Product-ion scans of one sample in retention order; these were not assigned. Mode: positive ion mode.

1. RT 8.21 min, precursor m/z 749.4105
|M/Z|Intensity|
|-----|-----|
|91.955|54|
|115.113|64|
|173.150|51|
|204.153|54|
|214.150|110|
|233.176|51|
|267.148|56|
|269.721|66|
|278.719|69|
|287.149|59|
|298.746|51|
|301.726|56|
|327.769|71|
|349.699|64|
|356.780|61|
|465.327|69|
|496.382|61|
|626.511|54|
|629.458|372|
|630.461|107|
|645.455|74|
|647.465|54|
|648.479|105|
|649.471|138|
|744.045|54|
|747.528|69|
|747.562|74|
|749.410|999|

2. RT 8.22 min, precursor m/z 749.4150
|M/Z|Intensity|
|-----|-----|
|115.114|38|
|117.087|72|
|173.153|96|
|195.058|60|
|199.097|44|
|231.193|38|
|241.194|38|
|265.098|67|
|269.715|41|
|302.932|51|
|329.260|39|
|357.279|39|
|389.273|38|
|405.324|50|
|541.401|53|
|549.844|39|
|626.491|53|
|626.547|38|
|629.459|240|
|630.463|135|
|631.450|39|
|647.461|55|
|648.470|108|
|655.979|39|
|669.523|70|
|670.533|62|
|744.048|41|
|749.407|999|

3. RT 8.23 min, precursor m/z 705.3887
|M/Z|Intensity|
|-----|-----|
|160.948|78|
|163.072|74|
|237.068|86|
|243.124|86|
|250.152|89|
|250.231|86|
|265.106|113|
|278.248|74|
|283.107|128|
|287.156|78|
|309.133|62|
|311.283|82|
|323.256|78|
|337.256|89|
|343.314|54|
|365.134|393|
|366.135|155|
|384.221|93|
|415.269|89|
|453.355|66|
|585.429|494|
|585.558|89|
|586.435|109|
|603.418|78|
|625.479|78|
|626.496|58|
|672.091|89|
|705.380|999|

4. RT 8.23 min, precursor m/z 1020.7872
|M/Z|Intensity|
|-----|-----|
|99.081|47|
|115.108|52|
|117.097|58|
|173.149|91|
|231.196|60|
|348.284|55|
|381.122|55|
|407.329|55|
|498.168|60|
|683.369|63|
|706.371|52|
|793.424|49|
|794.413|38|
|837.435|52|
|881.490|47|
|882.471|55|
|889.662|55|
|909.998|52|
|928.619|71|
|1003.749|44|
|1004.757|52|
|1020.773|999|

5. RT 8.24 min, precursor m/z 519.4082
|M/Z|Intensity|
|-----|-----|
|108.087|99|
|115.110|99|
|117.087|91|
|173.153|400|
|174.158|124|
|175.129|118|
|186.993|78|
|203.171|81|
|214.152|183|
|231.193|166|
|233.166|132|
|245.140|67|
|269.716|234|
|272.203|99|
|272.697|67|
|289.239|99|
|298.733|185|
|328.755|70|
|347.273|78|
|360.265|78|
|510.892|999|
|511.392|653|
|511.895|336|
|512.390|145|
|513.369|432|
|513.874|529|
|514.368|99|
|519.402|833|

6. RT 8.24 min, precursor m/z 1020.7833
|M/Z|Intensity|
|-----|-----|
|111.080|36|
|115.109|39|
|116.118|39|
|173.152|59|
|231.190|81|
|289.238|59|
|347.280|52|
|348.276|43|
|349.234|45|
|563.419|34|
|596.408|34|
|749.429|30|
|751.421|38|
|793.398|29|
|793.439|23|
|803.812|36|
|875.045|36|
|927.621|30|
|928.610|23|
|1003.744|48|
|1004.766|54|
|1005.741|29|
|1013.554|38|
|1020.772|999|

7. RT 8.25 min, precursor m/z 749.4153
|M/Z|Intensity|
|-----|-----|
|115.114|143|
|121.096|73|
|124.993|63|
|126.921|70|
|173.155|108|
|185.138|89|
|265.103|89|
|269.723|124|
|272.701|70|
|289.243|70|
|325.207|67|
|327.750|67|
|335.888|67|
|353.157|73|
|364.998|73|
|365.131|82|
|539.409|70|
|543.235|82|
|629.459|206|
|630.459|114|
|647.440|67|
|647.479|73|
|648.472|120|
|649.499|79|
|650.501|89|
|669.511|82|
|747.555|140|
|749.411|999|

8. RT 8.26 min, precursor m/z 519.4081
|M/Z|Intensity|
|-----|-----|
|115.111|163|
|117.089|132|
|173.153|363|
|175.132|62|
|214.153|163|
|231.193|146|
|233.172|89|
|241.202|50|
|243.173|118|
|251.183|50|
|269.718|190|
|270.219|65|
|272.197|46|
|289.233|90|
|298.737|173|
|301.217|64|
|327.757|85|
|330.237|75|
|347.282|78|
|406.327|57|
|510.891|999|
|511.393|883|
|511.898|209|
|512.395|131|
|513.367|476|
|513.869|242|
|514.368|44|
|519.403|693|

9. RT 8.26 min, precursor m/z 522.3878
|M/Z|Intensity|
|-----|-----|
|115.112|340|
|117.089|142|
|173.153|692|
|174.154|170|
|175.128|103|
|214.155|127|
|231.193|299|
|233.171|120|
|234.177|96|
|241.201|113|
|243.174|242|
|269.716|96|
|272.193|87|
|298.739|177|
|327.763|107|
|330.241|98|
|405.320|98|
|463.384|92|
|510.890|868|
|511.391|526|
|511.893|384|
|513.368|668|
|513.867|425|
|514.373|214|
|519.405|312|
|519.909|401|
|520.403|238|
|522.384|999|

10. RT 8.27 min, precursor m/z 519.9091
|M/Z|Intensity|
|-----|-----|
|115.111|224|
|117.089|69|
|173.153|354|
|174.155|76|
|175.130|81|
|231.193|211|
|233.172|90|
|241.196|87|
|243.176|129|
|251.186|67|
|269.720|150|
|270.221|99|
|272.192|91|
|291.214|66|
|299.243|69|
|301.219|141|
|309.232|80|
|327.761|105|
|347.275|77|
|405.317|66|
|510.890|999|
|511.394|438|
|511.895|200|
|512.397|112|
|513.367|308|
|513.872|322|
|514.374|106|
|519.903|455|

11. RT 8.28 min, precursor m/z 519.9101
|M/Z|Intensity|
|-----|-----|
|115.111|282|
|173.152|556|
|174.153|61|
|185.130|63|
|214.158|71|
|231.193|161|
|233.172|75|
|241.196|115|
|243.172|257|
|269.718|87|
|270.224|94|
|272.195|119|
|289.238|71|
|291.217|62|
|298.739|220|
|299.236|67|
|327.765|86|
|347.276|91|
|356.776|133|
|369.261|62|
|510.891|999|
|511.393|534|
|511.894|274|
|512.397|140|
|513.368|648|
|513.869|302|
|514.370|129|
|519.906|510|

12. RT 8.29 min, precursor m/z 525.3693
|M/Z|Intensity|
|-----|-----|
|115.110|139|
|173.150|225|
|174.153|72|
|185.134|185|
|214.153|88|
|231.201|64|
|243.173|88|
|244.170|67|
|272.196|169|
|272.696|112|
|273.202|64|
|303.209|62|
|330.752|62|
|331.240|64|
|446.313|67|
|467.401|64|
|503.334|75|
|513.373|182|
|513.869|437|
|514.374|372|
|514.870|96|
|521.879|343|
|522.384|999|
|522.887|302|
|523.385|177|
|525.362|388|

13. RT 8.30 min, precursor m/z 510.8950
|M/Z|Intensity|
|-----|-----|
|115.112|466|
|116.112|111|
|117.089|188|
|173.152|999|
|174.155|134|
|175.134|231|
|203.160|117|
|214.156|127|
|231.194|486|
|232.183|141|
|233.176|288|
|241.196|164|
|243.178|188|
|251.184|97|
|261.729|101|
|269.716|312|
|289.237|121|
|298.739|302|
|299.237|111|
|327.756|288|
|328.260|101|
|328.759|154|
|347.276|278|
|365.262|90|
|385.813|94|
|405.316|124|
|503.365|114|
|510.889|932|

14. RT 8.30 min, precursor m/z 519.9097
|M/Z|Intensity|
|-----|-----|
|115.111|290|
|117.091|116|
|173.152|569|
|174.157|73|
|175.131|115|
|185.129|73|
|214.153|170|
|231.194|167|
|233.172|93|
|243.171|74|
|261.203|71|
|269.715|178|
|270.216|66|
|272.197|111|
|298.737|68|
|301.217|87|
|327.757|93|
|330.243|77|
|347.281|94|
|369.252|66|
|510.891|999|
|511.393|699|
|511.895|232|
|512.396|144|
|513.370|517|
|513.870|292|
|514.370|87|
|519.907|324|

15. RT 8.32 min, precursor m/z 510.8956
|M/Z|Intensity|
|-----|-----|
|115.110|291|
|117.089|255|
|159.134|142|
|173.152|999|
|175.131|230|
|203.160|158|
|214.152|243|
|231.194|404|
|232.192|162|
|233.173|154|
|234.175|133|
|241.199|473|
|243.174|340|
|251.177|154|
|269.719|299|
|270.220|198|
|272.195|235|
|272.700|162|
|289.236|218|
|298.740|283|
|301.215|178|
|327.759|162|
|330.232|170|
|347.278|307|
|357.290|133|
|427.306|146|
|480.390|146|
|510.890|825|

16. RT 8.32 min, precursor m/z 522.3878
|M/Z|Intensity|
|-----|-----|
|115.109|291|
|117.090|104|
|173.152|788|
|175.131|110|
|185.130|86|
|214.154|285|
|231.193|167|
|232.195|126|
|233.175|137|
|243.175|169|
|269.721|187|
|270.218|149|
|272.191|265|
|289.238|141|
|301.217|102|
|330.237|82|
|510.891|764|
|511.392|695|
|511.892|353|
|512.392|135|
|512.892|88|
|513.368|632|
|513.869|446|
|514.376|165|
|519.403|591|
|519.909|626|
|520.407|247|
|522.383|999|

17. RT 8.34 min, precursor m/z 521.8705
|M/Z|Intensity|
|-----|-----|
|115.112|305|
|118.090|139|
|173.152|546|
|174.154|157|
|185.133|199|
|231.193|222|
|233.175|250|
|241.203|139|
|243.173|328|
|269.717|430|
|270.723|129|
|272.201|208|
|289.245|208|
|298.737|296|
|299.236|153|
|301.722|208|
|347.274|134|
|427.293|139|
|463.356|129|
|464.362|134|
|503.353|153|
|510.893|976|
|511.395|809|
|511.887|435|
|513.367|782|
|513.869|365|
|519.405|805|
|519.906|999|

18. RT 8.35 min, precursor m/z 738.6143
|M/Z|Intensity|
|-----|-----|
|115.075|48|
|145.121|999|
|146.125|174|
|175.144|64|
|211.996|48|
|217.177|190|
|218.181|48|
|219.154|44|
|235.027|50|
|289.238|277|
|290.238|78|
|301.273|53|
|361.295|156|
|363.298|46|
|380.013|48|
|405.314|46|
|433.348|99|
|434.352|53|
|474.126|55|
|505.404|105|
|589.751|55|
|651.536|53|
|698.483|60|
|721.579|133|
|721.645|48|
|722.580|87|
|723.583|55|
|738.604|273|

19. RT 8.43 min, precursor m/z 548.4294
|M/Z|Intensity|
|-----|-----|
|115.110|175|
|117.089|175|
|118.098|89|
|173.153|253|
|174.158|110|
|185.139|80|
|231.195|74|
|233.176|113|
|241.200|71|
|243.175|113|
|251.182|113|
|269.718|199|
|272.195|193|
|289.227|104|
|301.225|80|
|301.717|74|
|347.277|107|
|416.319|71|
|539.507|80|
|539.912|767|
|540.412|589|
|540.917|134|
|541.388|71|
|542.388|392|
|542.893|193|
|543.398|71|
|543.917|71|
|548.425|999|

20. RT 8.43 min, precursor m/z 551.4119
|M/Z|Intensity|
|-----|-----|
|100.084|107|
|115.113|265|
|117.089|260|
|129.983|94|
|173.152|179|
|175.124|98|
|177.101|98|
|231.194|350|
|241.199|149|
|270.221|107|
|272.197|324|
|272.697|102|
|293.889|98|
|298.736|179|
|328.255|158|
|336.771|98|
|484.831|107|
|531.520|102|
|539.911|435|
|540.418|611|
|540.924|410|
|541.410|107|
|542.393|551|
|542.884|188|
|543.398|145|
|548.424|218|
|548.925|999|
|551.409|845|

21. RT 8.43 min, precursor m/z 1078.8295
|M/Z|Intensity|
|-----|-----|
|115.108|75|
|117.090|50|
|226.951|71|
|233.172|78|
|296.862|71|
|347.280|61|
|415.873|68|
|590.055|68|
|1078.822|999|

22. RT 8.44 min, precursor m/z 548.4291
|M/Z|Intensity|
|-----|-----|
|115.111|136|
|117.090|92|
|159.137|43|
|173.151|368|
|175.128|51|
|185.133|45|
|212.178|43|
|214.155|135|
|231.193|99|
|233.173|163|
|243.175|85|
|251.183|47|
|269.719|117|
|272.197|69|
|289.235|58|
|298.736|138|
|299.239|90|
|327.762|88|
|347.279|52|
|356.777|54|
|539.912|824|
|540.411|567|
|540.917|312|
|541.423|103|
|542.392|250|
|542.892|210|
|543.385|82|
|548.426|999|

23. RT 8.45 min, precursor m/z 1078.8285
|M/Z|Intensity|
|-----|-----|
|115.106|63|
|117.091|63|
|117.097|55|
|159.140|69|
|173.157|58|
|231.193|77|
|233.168|63|
|247.043|61|
|266.956|50|
|275.208|55|
|309.231|53|
|339.831|85|
|366.127|50|
|556.836|50|
|599.437|58|
|777.327|58|
|828.736|58|
|1035.616|50|
|1074.784|50|
|1078.818|999|

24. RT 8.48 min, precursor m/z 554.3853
|M/Z|Intensity|
|-----|-----|
|115.111|225|
|173.152|146|
|175.133|39|
|214.154|80|
|231.194|76|
|233.176|39|
|243.176|102|
|272.199|62|
|273.194|41|
|330.234|55|
|359.756|49|
|369.258|39|
|372.247|37|
|387.265|55|
|429.284|36|
|445.312|36|
|542.390|186|
|542.890|237|
|543.389|129|
|543.896|38|
|549.020|31|
|550.902|683|
|551.046|32|
|551.404|999|
|551.905|803|
|551.991|36|
|552.404|202|
|554.383|380|

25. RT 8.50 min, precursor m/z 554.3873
|M/Z|Intensity|
|-----|-----|
|115.110|81|
|173.151|194|
|174.156|45|
|214.154|128|
|231.195|77|
|233.174|50|
|243.177|96|
|255.157|50|
|272.197|75|
|272.699|46|
|273.178|46|
|301.217|46|
|301.719|58|
|330.241|49|
|485.352|40|
|542.388|165|
|542.887|213|
|543.388|156|
|550.902|952|
|551.406|999|
|551.905|762|
|552.411|266|
|554.383|436|

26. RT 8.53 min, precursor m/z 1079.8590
|M/Z|Intensity|
|-----|-----|
|115.107|589|
|117.092|461|
|155.006|512|
|173.150|948|
|231.195|743|
|232.198|487|
|289.234|512|
|305.244|487|
|306.903|512|
|349.253|512|
|350.264|615|
|407.305|615|
|456.805|538|
|581.436|563|
|826.751|512|
|1061.798|410|
|1062.813|999|
|1076.815|717|

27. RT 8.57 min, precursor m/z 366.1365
|M/Z|Intensity|
|-----|-----|
|111.002|241|
|243.101|344|
|300.849|230|
|330.250|218|
|366.137|999|

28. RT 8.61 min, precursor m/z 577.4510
|M/Z|Intensity|
|-----|-----|
|99.079|55|
|115.110|121|
|117.090|186|
|144.072|57|
|158.128|59|
|173.154|82|
|175.134|59|
|214.152|112|
|233.174|97|
|269.716|119|
|270.225|69|
|298.744|64|
|301.208|69|
|327.757|55|
|328.262|114|
|347.281|55|
|351.217|52|
|366.283|99|
|385.798|55|
|496.798|55|
|539.913|62|
|568.935|238|
|569.432|206|
|569.934|82|
|570.441|82|
|571.901|107|
|575.384|59|
|577.448|999|

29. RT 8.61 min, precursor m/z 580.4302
|M/Z|Intensity|
|-----|-----|
|115.110|119|
|117.089|88|
|159.137|99|
|173.151|177|
|195.817|85|
|231.223|95|
|232.183|126|
|243.175|85|
|250.206|102|
|262.199|88|
|269.720|119|
|272.200|82|
|299.251|82|
|307.740|75|
|414.823|78|
|417.992|75|
|418.293|95|
|568.731|85|
|568.935|88|
|569.432|343|
|569.930|228|
|570.437|78|
|571.417|214|
|571.915|119|
|577.446|629|
|577.945|999|
|578.446|370|
|580.427|622|

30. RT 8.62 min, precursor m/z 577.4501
|M/Z|Intensity|
|-----|-----|
|115.111|72|
|117.090|31|
|118.093|26|
|173.152|101|
|174.157|32|
|175.131|34|
|231.196|59|
|233.173|63|
|243.177|38|
|269.715|56|
|291.217|28|
|298.744|33|
|301.211|32|
|327.765|52|
|330.240|38|
|337.098|38|
|347.277|25|
|359.771|23|
|444.342|26|
|568.933|379|
|569.434|300|
|569.937|148|
|570.445|51|
|571.410|129|
|571.911|50|
|572.087|25|
|572.400|42|
|577.447|999|

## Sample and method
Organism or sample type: Homo sapiens
Mass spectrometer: maXis
Study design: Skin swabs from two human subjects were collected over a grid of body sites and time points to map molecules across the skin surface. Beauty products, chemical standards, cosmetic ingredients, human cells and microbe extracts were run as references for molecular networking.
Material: skin swab
Data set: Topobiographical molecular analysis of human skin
